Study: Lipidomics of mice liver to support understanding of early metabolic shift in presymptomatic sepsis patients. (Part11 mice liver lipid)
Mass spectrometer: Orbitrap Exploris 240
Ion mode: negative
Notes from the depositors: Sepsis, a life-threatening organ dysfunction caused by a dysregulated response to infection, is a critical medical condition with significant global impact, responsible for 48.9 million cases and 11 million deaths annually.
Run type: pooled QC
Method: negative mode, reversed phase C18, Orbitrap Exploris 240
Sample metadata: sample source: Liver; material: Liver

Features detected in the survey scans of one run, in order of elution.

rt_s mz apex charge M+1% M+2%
584 231.932 1.6e5 - - -
584 926.514 4.3e5 - - -
584 874.500 1.9e5 - - -
584 1114.506 1.8e5 1 58 -
585 968.174 2.2e5 1 96 57
585 1177.175 1.6e5 1 48 44
586 1056.044 2.2e5 1 75 -
587 992.073 2.5e5 1 83 77
587 982.043 1.7e5 1 92 -
587 943.202 1.5e5 - - -
587 1182.494 1.4e5 - - -
587 1058.553 1.4e5 - - -
588 816.554 6.2e5 1 45 17
589 963.119 1.3e6 1 82 76
589 1037.119 8.8e5 1 88 78
589 948.594 1.6e5 1 58 -
589 880.606 1.3e6 1 53 19
589 1071.167 1.1e6 1 95 97
589 977.152 6.1e5 1 85 72
590 1139.154 3.4e5 1 107 104
590 1063.136 2.2e5 - - -
590 1088.149 2.1e5 - - -
590 1062.138 2.0e5 - - -
590 1058.042 1.9e5 1 69 48
590 984.042 1.8e5 - - -
591 1048.012 2.7e5 1 79 62
591 1061.138 1.8e5 - - -
591 1046.014 2.3e5 1 90 -
591 968.107 1.9e5 1 58 -
592 1113.135 2.0e5 1 99 107
592 1064.136 1.7e5 1 81 41
593 948.179 3.8e5 1 91 51
593 1088.157 2.1e5 1 99 104
593 1187.135 1.4e5 1 85 -
593 378.918 1.6e5 - - -
594 288.936 2.4e5 - - -
594 310.931 1.9e5 - - -
595 304.914 7.9e5 1 7 -
595 242.943 4.8e5 - - -
595 947.178 4.8e5 - - -
